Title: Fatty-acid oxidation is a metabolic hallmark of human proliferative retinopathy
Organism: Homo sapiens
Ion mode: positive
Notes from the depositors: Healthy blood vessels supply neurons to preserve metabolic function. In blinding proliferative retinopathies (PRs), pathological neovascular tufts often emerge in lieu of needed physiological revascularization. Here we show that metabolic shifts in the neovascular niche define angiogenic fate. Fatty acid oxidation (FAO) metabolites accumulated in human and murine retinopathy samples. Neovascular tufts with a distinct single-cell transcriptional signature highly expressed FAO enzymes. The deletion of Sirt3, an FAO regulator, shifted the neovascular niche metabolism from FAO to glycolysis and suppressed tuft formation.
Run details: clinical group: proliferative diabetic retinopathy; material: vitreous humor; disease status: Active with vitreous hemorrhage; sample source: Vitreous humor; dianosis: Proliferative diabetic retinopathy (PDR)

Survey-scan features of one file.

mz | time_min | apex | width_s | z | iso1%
77.038 | 0.32 | 1.8e6 | 2 | - | -
158.031 | 0.32 | 2.5e5 | 2 | - | -
171.101 | 0.35 | 1.7e5 | 2 | - | -
144.138 | 0.36 | 1.4e6 | 2 | - | -
116.107 | 0.36 | 6.7e5 | 4 | - | -
88.112 | 0.36 | 1.4e5 | 54 | - | -
118.065 | 0.38 | 9.9e5 | 34 | - | -
90.977 | 0.38 | 1.3e5 | 3 | - | -
163.133 | 0.39 | 1.1e6 | 48 | 1 | 8
144.982 | 0.39 | 3.4e5 | 8 | - | -
157.083 | 0.39 | 3.2e5 | 4 | - | -
250.178 | 0.39 | 2.4e5 | 3 | - | -
135.101 | 0.40 | 1.1e6 | 23 | - | -
146.980 | 0.40 | 1.4e5 | 9 | - | -
100.076 | 0.42 | 1.1e6 | 47 | 1 | 5
182.985 | 0.42 | 2.6e5 | 12 | - | -
125.986 | 0.42 | 1.7e5 | 9 | - | -
141.959 | 0.43 | 1.2e5 | 12 | - | -
130.086 | 0.44 | 1.7e5 | 42 | - | -
167.013 | 0.45 | 1.3e5 | 10 | - | -
89.071 | 0.47 | 1.6e5 | 72 | - | -
142.123 | 0.48 | 1.4e5 | 49 | - | -
85.076 | 0.48 | 1.8e5 | 3 | - | -
114.091 | 0.50 | 1.9e6 | 3 | - | -
173.081 | 0.50 | 2.1e5 | 57 | - | -
114.091 | 0.54 | 1.7e6 | 7 | - | -
85.076 | 0.54 | 1.8e5 | 2 | - | -
83.060 | 0.55 | 1.2e6 | 14 | - | -
114.091 | 0.57 | 1.5e6 | 2 | - | -
83.060 | 0.62 | 1.5e6 | 10 | - | -
85.076 | 0.62 | 3.1e5 | 2 | - | -
114.091 | 0.71 | 1.5e6 | 7 | - | -
140.107 | 0.71 | 1.2e6 | 24 | - | -
85.076 | 0.72 | 3.6e5 | 2 | - | -
82.052 | 0.72 | 1.6e5 | 4 | - | -
123.079 | 0.73 | 1.8e5 | 5 | - | -
124.087 | 0.76 | 1.7e6 | 21 | - | -
114.091 | 0.79 | 1.4e6 | 5 | - | -
140.107 | 0.83 | 1.3e6 | 20 | - | -
200.972 | 0.83 | 1.5e5 | 25 | - | -
83.060 | 0.88 | 1.9e6 | 5 | - | -
85.076 | 0.88 | 9.2e5 | 2 | - | -
82.053 | 0.88 | 8.9e5 | 5 | - | -
123.079 | 0.88 | 8.6e5 | 4 | 1 | 5
110.071 | 0.88 | 3.3e5 | 2 | - | -
81.045 | 0.88 | 2.8e5 | 4 | - | -
125.090 | 0.88 | 1.6e5 | 68 | - | -
123.092 | 0.89 | 6.9e5 | 40 | - | -
114.091 | 0.90 | 1.4e6 | 6 | - | -
123.079 | 0.94 | 3.8e5 | 3 | - | -
85.076 | 0.94 | 3.3e5 | 2 | - | -
114.091 | 0.95 | 1.4e6 | 2 | - | -
223.988 | 0.96 | 9.7e5 | 30 | 1 | 6
182.962 | 0.96 | 1.8e5 | 32 | - | -
123.079 | 1.00 | 5.2e5 | 2 | - | -
85.076 | 1.00 | 5.0e5 | 2 | - | -
124.087 | 1.01 | 1.9e6 | 5 | - | -
218.970 | 1.01 | 1.9e5 | 3 | - | -
110.071 | 1.02 | 1.9e5 | 3 | - | -
232.985 | 1.02 | 1.2e5 | 5 | - | -
114.091 | 1.03 | 1.4e6 | 10 | - | -
141.000 | 1.03 | 7.8e5 | 20 | - | -
270.004 | 1.03 | 1.2e6 | 5 | 1 | 9
338.138 | 1.04 | 2.7e5 | 5 | - | -
126.055 | 1.04 | 1.8e5 | 10 | - | -
124.039 | 1.05 | 1.0e6 | 7 | 1 | 6
265.049 | 1.05 | 6.9e5 | 5 | 1 | 9
293.080 | 1.05 | 5.7e5 | 5 | 1 | 12
291.986 | 1.05 | 4.9e5 | 6 | 1 | 8
190.047 | 1.05 | 4.6e5 | 5 | 1 | 7
134.060 | 1.06 | 9.6e5 | 4 | 1 | 8
247.087 | 1.06 | 1.4e5 | 4 | - | -
133.052 | 1.07 | 4.2e5 | 4 | - | -
265.097 | 1.07 | 3.0e5 | 4 | 1 | 19
83.060 | 1.08 | 1.9e6 | 7 | - | -
152.070 | 1.08 | 1.4e6 | 2 | - | -
85.076 | 1.08 | 8.4e5 | 2 | - | -
198.058 | 1.08 | 7.8e5 | 5 | 1 | 11
110.060 | 1.08 | 7.1e5 | 3 | - | -
81.045 | 1.08 | 3.0e5 | 2 | - | -
278.015 | 1.08 | 1.7e5 | 6 | - | -
250.988 | 1.08 | 1.5e5 | 16 | - | -
118.065 | 1.09 | 7.0e5 | 16 | - | -
153.074 | 1.09 | 5.2e5 | 2 | - | -
123.092 | 1.10 | 7.2e5 | 19 | - | -
265.003 | 1.10 | 1.3e5 | 14 | - | -
263.081 | 1.10 | 1.2e5 | 8 | 1 | 24
322.143 | 1.10 | 2.2e5 | 9 | - | -
277.085 | 1.11 | 4.7e5 | 10 | 1 | 11
133.052 | 1.11 | 4.4e5 | 5 | - | -
110.060 | 1.12 | 1.1e6 | 4 | - | -
85.076 | 1.12 | 5.3e5 | 2 | - | -
141.110 | 1.12 | 1.2e5 | 89 | - | -
202.053 | 1.12 | 1.2e5 | 7 | - | -
273.054 | 1.13 | 1.0e6 | 7 | - | -
151.063 | 1.13 | 4.5e5 | 2 | 1 | 10
109.052 | 1.13 | 2.9e5 | 3 | - | -
762.173 | 1.13 | 2.4e5 | 4 | 1 | 26
233.024 | 1.13 | 2.1e5 | 7 | - | -
182.081 | 1.14 | 1.1e6 | 2 | - | -
